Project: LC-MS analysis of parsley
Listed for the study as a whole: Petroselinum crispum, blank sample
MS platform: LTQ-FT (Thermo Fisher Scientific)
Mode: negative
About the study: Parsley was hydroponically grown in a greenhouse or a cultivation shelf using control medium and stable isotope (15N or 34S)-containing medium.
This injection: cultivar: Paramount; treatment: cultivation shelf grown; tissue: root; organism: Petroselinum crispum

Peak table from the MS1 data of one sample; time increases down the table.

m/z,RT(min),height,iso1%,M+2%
917.209,21.70,1.1e4,51,-
506.155,21.70,1.1e4,-,-
375.106,21.74,5.2e4,16,36
469.096,21.74,5.1e4,-,-
443.140,21.74,1.8e4,-,-
809.242,21.74,8.0e3,-,-
402.125,21.80,9.5e4,16,5
473.151,21.80,7.2e4,20,-
519.139,21.80,2.2e4,-,-
732.177,21.80,1.8e4,-,-
427.146,21.87,1.1e4,-,-
453.122,21.93,1.1e4,-,-
439.056,21.93,6.5e3,-,-
560.326,21.93,6.5e3,-,-
485.059,21.98,1.4e4,-,-
561.187,21.98,8.2e3,-,-
385.203,21.98,6.5e3,-,-
341.108,22.02,2.1e4,-,-
715.240,22.02,6.6e3,-,-
487.166,22.07,2.4e4,-,-
388.120,22.07,1.3e4,-,-
967.429,22.07,9.3e3,-,-
470.099,22.07,8.8e3,-,-
484.052,22.13,8.6e3,-,-
750.209,22.18,7.4e3,-,-
528.148,22.35,7.3e3,-,-
760.233,22.42,1.2e4,-,-
544.224,22.63,7.2e3,-,-
459.138,22.67,3.1e4,19,-
574.200,22.72,7.3e3,-,-
510.064,22.72,6.5e3,-,-
528.188,22.87,1.0e4,-,-
415.145,22.99,7.8e4,19,-
487.166,22.99,2.3e4,-,-
289.067,23.04,7.0e3,-,-
287.044,23.09,3.0e4,-,-
397.135,23.09,7.1e3,-,-
420.096,23.15,1.6e4,-,-
514.178,23.21,1.5e4,-,-
325.114,23.46,1.3e4,-,-
369.140,23.62,9.8e4,16,-
498.182,23.62,2.2e4,-,-
503.163,23.62,2.0e4,-,-
432.135,23.62,2.0e4,-,-
755.280,23.62,1.7e4,-,-
517.177,23.62,1.4e4,-,-
405.116,23.62,9.4e3,-,-
459.136,23.68,3.6e4,19,-
501.147,23.68,2.0e4,-,-
549.147,23.68,7.4e3,-,-
556.188,23.75,1.5e4,-,-
389.109,23.80,9.3e3,-,-
520.203,23.87,1.4e4,-,-
550.214,23.87,7.8e3,-,-
526.177,23.93,3.8e4,22,-
399.096,23.93,1.6e4,-,-
528.154,23.93,1.0e4,-,-
226.072,23.93,1.0e4,-,-
381.130,24.09,1.9e4,21,-
489.001,24.24,1.6e4,15,-
456.144,24.31,1.0e4,-,-
685.182,24.39,5.0e4,26,-
547.187,24.39,1.7e4,-,-
515.160,24.39,1.4e4,-,-
425.129,24.47,1.3e4,-,-
843.106,24.54,9.7e3,-,-
329.087,24.64,8.1e3,-,-
435.100,24.72,1.9e4,-,-
519.214,24.79,3.9e4,-,-
605.230,24.79,2.2e4,-,-
919.314,24.85,9.0e4,59,-
1089.381,24.85,6.8e4,-,-
669.225,24.85,5.4e4,-,-
469.096,24.85,5.2e4,-,-
679.266,24.85,5.2e4,-,-
443.140,24.85,4.1e4,-,-
501.183,24.85,4.1e4,18,-
562.076,24.85,3.5e4,-,-
385.188,24.85,3.2e4,-,-
614.746,24.85,3.0e4,-,-
967.421,24.85,3.0e4,-,-
485.199,24.85,2.6e4,-,-
563.836,24.85,2.5e4,-,-
715.245,24.85,2.4e4,-,-
385.074,24.85,2.3e4,-,-
385.218,24.85,2.0e4,-,-
1077.409,24.90,9.4e4,-,-
732.178,24.90,9.1e4,-,-
429.125,24.90,8.7e4,-,-
207.087,24.90,8.4e4,-,-
424.146,24.90,6.7e4,-,-
727.287,24.90,5.6e4,-,-
487.167,24.90,5.1e4,29,-
750.215,24.90,4.6e4,-,-
562.956,24.90,4.5e4,-,-
516.978,24.90,3.6e4,-,-
437.099,24.90,3.5e4,-,-
703.218,24.90,3.1e4,-,-
539.129,24.90,3.1e4,-,-
748.648,24.90,2.7e4,-,-
453.121,24.90,2.6e4,-,-
561.197,24.90,2.6e4,-,-
1124.125,24.90,2.6e4,-,-
560.326,24.90,2.5e4,-,-
610.572,24.90,2.4e4,-,-
483.726,24.90,2.3e4,-,-
427.145,24.90,2.2e4,-,-
415.146,24.90,2.0e4,-,-
207.051,24.90,1.1e4,-,-
661.184,24.96,8.7e4,-,-
570.149,24.96,6.5e4,-,-
545.205,24.96,4.9e4,-,-
964.838,24.96,3.1e4,-,-
959.688,24.96,3.0e4,-,-
205.035,24.96,1.3e4,-,-
485.058,25.01,2.0e4,-,-
484.050,25.01,1.6e4,-,-
295.103,25.19,6.6e4,10,-
317.088,25.19,1.3e4,-,-
547.187,25.26,1.0e5,20,-
693.245,25.26,2.8e4,-,-
875.264,25.26,2.2e4,39,-
531.155,25.26,1.4e4,-,-
497.060,25.26,6.8e3,-,-
430.137,25.26,6.3e3,-,-
795.276,25.34,8.6e4,34,13
775.397,25.34,5.5e4,-,-
633.225,25.34,1.3e4,-,-
393.177,25.34,9.9e3,-,-
460.130,25.34,8.2e3,-,-
833.231,25.34,7.6e3,-,-
495.106,25.34,6.7e3,-,-
377.256,25.40,5.5e4,-,-
545.172,25.40,6.2e3,-,-
381.130,25.47,4.6e4,-,-
309.111,25.47,1.3e4,-,-
559.187,25.47,9.0e3,-,-
691.228,25.53,1.7e4,-,-
329.087,25.53,1.3e4,-,-
607.149,25.53,7.1e3,-,-
420.096,25.61,1.0e5,-,-
818.236,25.61,2.4e4,-,-
517.177,25.61,2.3e4,-,-
511.202,25.75,1.3e4,-,-
283.068,25.75,1.1e4,-,-
393.176,25.75,9.6e3,-,-
529.176,25.75,8.7e3,-,-
473.005,25.83,7.0e3,-,-
402.125,25.92,3.6e4,-,-
473.151,25.92,2.0e4,-,-
515.161,25.92,1.6e4,-,-
468.172,25.92,1.6e4,-,-
369.141,25.92,1.5e4,-,-
375.107,25.92,1.1e4,-,-
351.129,26.00,8.4e3,-,-
295.103,26.10,9.7e4,12,-
606.160,26.10,7.6e4,30,-
368.098,26.10,7.0e4,18,-
469.120,26.10,5.5e4,21,-
425.130,26.10,5.3e4,16,-
329.088,26.10,1.9e4,-,-
553.179,26.10,9.2e3,-,-
562.076,26.10,7.1e3,-,-
693.245,26.19,2.6e4,-,-
739.250,26.19,1.5e4,-,-
460.130,26.19,1.4e4,-,-
531.155,26.19,1.4e4,-,-
421.134,26.19,1.4e4,-,-
290.088,26.19,7.3e3,-,-
246.099,26.19,6.6e3,-,-
547.187,26.27,2.1e4,-,-
691.227,26.27,2.1e4,-,-
549.138,26.27,1.8e4,-,-
964.840,26.27,7.3e3,-,-
677.247,26.27,6.8e3,-,-
429.161,26.35,2.7e4,-,-
441.161,26.35,1.4e4,-,-
410.175,26.35,1.3e4,-,-
279.109,26.35,9.5e3,-,-
325.115,26.35,6.1e3,-,-
617.191,26.44,1.2e4,-,-
237.044,26.52,2.0e4,-,-
219.051,26.52,1.3e4,-,-
175.061,26.52,1.2e4,-,-
529.175,26.52,8.6e3,-,-
309.119,26.52,6.6e3,-,-
517.177,26.60,5.4e4,23,-
283.068,26.60,1.7e4,-,-
585.149,26.60,1.2e4,-,-
493.121,26.60,6.9e3,-,-
267.108,26.67,2.9e4,-,-
449.129,26.67,2.3e4,-,-
394.081,26.67,2.0e4,25,-
361.114,26.67,9.4e3,-,-
403.124,26.67,7.6e3,-,-
478.059,26.75,5.4e4,21,-
348.075,26.75,4.7e4,15,-
347.098,26.75,2.5e4,17,-
489.001,26.75,2.0e4,-,-
469.120,26.83,3.5e4,-,-
425.129,26.83,3.2e4,-,-
279.108,26.83,2.0e4,-,-
325.114,26.83,1.0e4,-,-
367.070,26.83,6.1e3,-,-
409.171,26.91,9.7e4,17,-
368.098,26.91,7.0e4,20,-
535.166,26.91,4.2e4,21,-
483.135,26.91,8.6e3,-,-
606.160,27.01,7.1e4,-,-
429.161,27.01,5.4e4,21,-
537.144,27.01,3.0e4,-,-
441.161,27.01,2.5e4,-,-
383.155,27.01,1.0e4,-,-
623.183,27.01,8.5e3,-,-
515.105,27.01,7.5e3,-,-
549.138,27.11,1.3e4,-,-
411.151,27.19,6.7e4,20,-
457.156,27.19,3.7e4,-,-
911.287,27.19,3.0e4,33,-
675.196,27.19,2.3e4,-,-
535.080,27.19,2.3e4,-,-
381.032,27.19,1.2e4,-,-
505.121,27.19,9.3e3,-,-
763.064,27.19,7.1e3,-,-
219.051,27.19,6.6e3,-,-
397.135,27.27,1.4e4,-,-
631.171,27.27,8.7e3,-,-
587.182,27.33,6.8e4,-,-
749.234,27.33,5.7e4,-,-
249.098,27.33,3.2e4,-,-
361.114,27.33,1.6e4,-,-
657.261,27.33,1.6e4,-,-
635.201,27.33,1.2e4,-,-
356.083,27.33,1.2e4,-,-
295.103,27.33,1.1e4,-,-
293.087,27.33,9.1e3,-,-
451.144,27.33,7.6e3,-,-
459.171,27.38,9.1e3,-,-
391.071,27.38,7.8e3,-,-
763.210,27.44,3.7e4,-,-
429.161,27.44,2.7e4,-,-
925.265,27.44,2.7e4,-,-
595.188,27.44,1.3e4,-,-
383.156,27.44,8.0e3,-,-
449.129,27.52,2.0e4,-,-
507.074,27.52,1.2e4,-,-
553.177,27.52,9.5e3,-,-
163.025,27.52,6.1e3,-,-
301.093,27.59,3.0e4,-,-
419.119,27.59,2.5e4,-,-
535.166,27.59,2.4e4,-,-
461.129,27.66,1.0e5,-,-
597.112,27.66,4.4e4,-,-
861.225,27.66,2.5e4,-,-
573.239,27.66,1.7e4,-,-
633.263,27.66,1.6e4,-,-
481.192,27.66,1.0e4,-,-
409.171,27.71,7.7e4,-,-
597.203,27.71,3.7e4,-,-
959.687,27.71,1.1e4,-,-
750.216,27.77,1.6e4,-,-
561.199,27.77,1.5e4,-,-
789.263,27.77,1.4e4,-,-
443.175,27.77,1.1e4,-,-
1127.665,27.77,9.2e3,-,-
518.839,27.77,6.3e3,-,-
411.151,27.81,4.6e4,-,-
249.098,27.81,2.8e4,-,-
499.074,27.81,1.5e4,-,-
539.160,27.81,9.8e3,-,-
435.114,27.86,2.5e4,-,-
373.044,27.91,6.6e4,-,-
617.207,27.91,2.5e4,-,-
381.176,28.00,1.0e4,-,-
753.302,28.08,7.9e4,-,-
573.240,28.08,4.9e4,-,-
542.211,28.08,4.9e4,-,-
631.242,28.08,3.0e4,-,-
760.209,28.08,2.9e4,-,-
438.224,28.08,2.3e4,-,-
962.256,28.08,1.6e4,-,-
399.099,28.08,1.5e4,-,-
555.133,28.08,1.4e4,-,-
399.224,28.08,1.2e4,-,-
219.087,28.08,1.1e4,-,-
959.685,28.08,1.1e4,-,-
399.079,28.08,1.0e4,-,-
399.046,28.08,8.1e3,-,-
425.130,28.13,9.7e4,12,-
389.122,28.13,9.6e4,16,28
487.166,28.13,6.1e4,22,-
483.113,28.13,3.6e4,-,-
485.187,28.13,3.2e4,-,-
221.103,28.13,3.0e4,-,-
597.201,28.13,2.7e4,-,-
451.115,28.13,2.2e4,-,-
443.145,28.13,2.0e4,-,-
964.837,28.13,1.9e4,-,-
517.722,28.13,1.9e4,-,-
562.076,28.13,1.8e4,-,-
519.215,28.13,1.8e4,-,-
614.746,28.13,1.7e4,-,-
612.650,28.13,1.7e4,-,-
467.137,28.13,1.6e4,-,-
516.975,28.13,1.5e4,-,-
498.069,28.13,1.4e4,-,-
483.724,28.13,1.2e4,-,-
675.750,28.13,1.1e4,-,-
560.325,28.13,1.1e4,-,-
1124.128,28.13,9.5e3,-,-
748.647,28.13,8.9e3,-,-
480.495,28.13,8.2e3,-,-
499.213,28.13,8.2e3,-,-
615.804,28.13,7.6e3,-,-
417.102,28.13,6.7e3,-,-
489.125,28.26,3.5e4,-,-
381.049,28.33,5.5e4,15,-
301.093,28.33,4.9e4,-,-
409.134,28.33,2.3e4,-,-
478.058,28.40,2.3e4,-,-
597.111,28.49,3.2e4,-,-
595.187,28.49,2.4e4,-,-
567.154,28.49,1.3e4,-,-
411.151,28.49,6.1e3,-,-
429.161,28.55,7.5e4,-,-
433.135,28.55,7.3e4,19,-
496.130,28.55,4.3e4,-,-
361.114,28.55,3.8e4,-,-
409.043,28.55,2.5e4,-,-
383.156,28.55,1.4e4,-,-
446.150,28.55,1.1e4,-,-
562.176,28.55,1.1e4,-,-
537.144,28.55,1.0e4,-,-
366.203,28.61,1.0e5,19,-
609.206,28.61,6.1e4,24,-
320.198,28.61,4.8e4,-,-
475.167,28.61,3.5e4,17,-
908.392,28.61,2.4e4,-,-
535.177,28.61,1.8e4,-,-
593.174,28.61,1.6e4,-,-
601.198,28.61,1.3e4,-,-
629.266,28.61,1.1e4,-,-
633.223,28.61,1.1e4,-,-
473.154,28.61,1.0e4,-,-
674.251,28.65,8.1e4,30,-
339.093,28.65,7.4e4,13,-
625.140,28.65,4.4e4,32,-
422.130,28.65,3.5e4,-,-
635.203,28.65,3.5e4,27,-
207.087,28.65,3.0e4,-,-
640.094,28.65,2.5e4,53,-
919.231,28.65,2.1e4,-,-
617.230,28.65,1.4e4,-,-
935.193,28.65,1.2e4,-,-
719.221,28.65,1.1e4,-,-
117.439,28.65,8.2e3,-,-
535.083,28.65,8.1e3,-,-
438.010,28.65,7.7e3,-,-
1120.628,28.65,7.5e3,-,-
682.203,28.65,6.7e3,-,-
765.266,28.70,6.4e4,28,-
455.176,28.70,4.6e4,22,-
749.275,28.70,2.9e4,-,-
806.180,28.70,1.6e4,-,-
388.106,28.70,1.2e4,-,-
377.050,28.70,1.2e4,-,-
329.064,28.70,1.1e4,-,-
587.309,28.70,8.4e3,-,-
677.027,28.70,7.6e3,-,-
641.267,28.70,6.1e3,-,-
356.083,28.75,7.1e4,13,-
373.044,28.75,5.2e4,-,-
489.124,28.75,2.5e4,-,-
427.110,28.75,1.8e4,-,-
409.134,28.75,1.5e4,-,-
711.142,28.75,1.3e4,-,-
743.264,28.75,8.2e3,-,-
768.164,28.79,6.0e4,37,19
655.247,28.79,2.2e4,-,-
941.301,28.79,1.4e4,-,-
744.266,28.79,1.3e4,-,-
970.256,28.79,7.2e3,-,-
416.141,28.86,2.6e4,-,-
485.277,28.86,1.3e4,-,-
449.166,28.86,7.8e3,-,-
558.090,28.86,7.5e3,-,-
380.156,28.93,8.9e4,20,-
521.179,28.93,9.3e3,-,-
323.134,28.93,7.5e3,-,-
603.211,29.02,2.4e4,28,-
601.199,29.02,1.5e4,-,-
537.182,29.02,1.4e4,-,-
345.083,29.02,7.3e3,-,-
609.206,29.07,5.7e4,28,-
361.114,29.07,5.7e4,-,-
645.224,29.07,5.6e4,23,-
611.096,29.07,3.1e4,-,-
573.203,29.07,2.5e4,-,-
593.174,29.07,2.0e4,-,-
785.274,29.07,1.7e4,-,-
